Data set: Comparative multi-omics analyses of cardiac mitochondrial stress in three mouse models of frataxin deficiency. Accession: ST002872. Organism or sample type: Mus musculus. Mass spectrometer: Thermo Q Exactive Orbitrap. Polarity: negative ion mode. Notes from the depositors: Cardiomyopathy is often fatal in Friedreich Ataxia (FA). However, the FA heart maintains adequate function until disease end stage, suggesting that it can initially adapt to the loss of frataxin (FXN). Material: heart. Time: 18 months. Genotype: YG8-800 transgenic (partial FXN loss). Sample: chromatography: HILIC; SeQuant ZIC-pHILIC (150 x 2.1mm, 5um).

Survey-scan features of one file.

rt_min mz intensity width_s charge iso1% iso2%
16.86 194.046 2.1e4 163 - - -
16.88 119.039 3.5e4 241 - - -
16.88 120.035 2.6e4 228 - - -
16.93 150.001 3.3e4 27 - - -
17.02 98.967 3.7e4 207 - - -
17.02 141.011 3.6e4 23 - - -
17.04 391.021 5.0e4 300 - - -
17.04 123.045 2.4e4 184 - - -
17.08 282.958 1.1e5 114 - - -
17.13 114.934 1.2e5 86 - - -
17.13 152.072 2.7e4 313 - - -
17.15 118.927 6.6e4 83 - - -
17.15 534.887 2.5e4 112 - - -
17.17 141.011 4.4e4 61 - - -
17.17 119.031 2.9e4 7 - - -
17.20 116.934 2.8e4 8 - - -
17.22 118.918 4.3e4 142 - - -
17.24 116.043 2.3e4 209 - - -
17.29 150.001 3.1e4 13 - - -
17.31 364.961 6.9e4 81 - - -
17.31 388.892 4.1e4 108 - - -
17.31 446.964 3.5e4 75 - - -
17.33 387.026 7.5e4 69 - - -
17.35 136.040 1.1e5 392 - - -
17.35 516.931 3.5e4 73 - - -
17.38 122.025 2.5e5 15 - - -
17.38 117.929 2.5e5 87 - - -
17.38 119.030 2.9e4 16 - - -
17.42 434.928 4.3e4 126 - - -
17.42 368.977 2.9e4 59 - - -
17.44 219.007 2.6e4 85 - - -
17.47 177.047 3.3e4 164 - - -
17.49 141.023 4.5e4 74 - - -
17.49 141.022 4.0e4 69 - - -
17.51 427.018 2.5e4 67 - - -
17.53 122.025 2.4e5 9 - - -
17.53 143.021 5.0e4 91 - - -
17.53 299.002 3.9e4 95 - - -
17.53 416.972 2.6e4 108 - - -
17.60 127.001 4.0e4 79 - - -
17.60 167.021 2.1e4 114 - - -
17.62 168.005 4.4e4 144 - - -
17.62 112.937 3.0e4 13 - - -
17.62 119.031 2.4e4 12 - - -
17.64 180.017 6.2e4 144 - - -
17.67 150.001 3.3e4 27 - - -
17.67 116.934 3.0e4 49 - - -
17.69 101.981 2.9e4 61 - - -
17.71 200.961 2.4e4 165 - - -
17.73 374.961 3.4e4 102 - - -
17.73 177.034 2.8e4 131 - - -
17.76 305.023 1.6e5 73 - - -
17.76 181.009 1.3e5 106 - - -
17.76 328.984 6.1e4 70 - - -
17.76 469.029 4.0e4 58 - - -
17.78 256.992 1.2e5 134 - - -
17.78 345.016 6.1e4 70 - - -
17.78 118.969 3.6e4 97 - - -
17.82 142.020 2.5e5 96 - - -
17.82 122.025 2.4e5 16 - - -
17.82 214.981 7.4e4 137 - - -
17.82 204.971 7.4e4 81 - - -
17.82 286.974 4.3e4 74 - - -
17.82 291.027 3.6e4 288 - - -
17.82 119.030 2.7e4 23 - - -
17.82 213.026 2.6e4 266 - - -
17.82 370.881 2.3e4 98 - - -
17.82 162.983 2.2e4 216 - - -
17.85 152.035 7.4e4 403 - - -
17.85 352.946 2.4e4 70 - - -
17.85 172.970 2.3e4 149 - - -
17.85 438.899 2.2e4 75 - - -
17.87 223.020 2.8e5 91 - - -
17.87 410.987 3.5e4 66 - - -
17.89 116.972 1.1e5 94 - - -
17.91 137.004 2.3e5 138 - - -
17.91 263.012 8.9e4 81 - - -
17.91 452.939 4.0e4 125 - - -
17.91 92.034 2.9e4 288 - - -
17.91 111.028 2.2e4 229 - - -
17.94 263.035 1.8e5 128 - - -
17.94 261.017 4.1e4 81 - - -
17.96 143.991 9.5e4 81 - - -
17.96 224.023 2.6e4 79 - - -
17.98 246.981 1.2e5 78 - - -
17.98 142.996 5.3e4 82 - - -
17.98 100.986 4.0e4 83 - - -
17.98 152.996 3.4e4 209 - - -
17.98 119.039 3.1e4 24 - - -
17.98 119.031 3.0e4 18 - - -
18.03 283.029 6.8e4 14 - - -
18.03 365.032 2.4e4 128 - - -
18.05 203.023 4.9e4 12 - - -
18.07 148.025 2.2e4 26 - - -
18.10 124.007 2.3e5 22 - - -
18.10 133.014 1.8e5 18 1 4 -
18.10 103.999 4.5e4 17 - - -
18.12 103.004 1.4e5 26 - - -
18.12 236.992 2.9e4 18 - - -
18.12 153.991 2.1e4 33 - - -
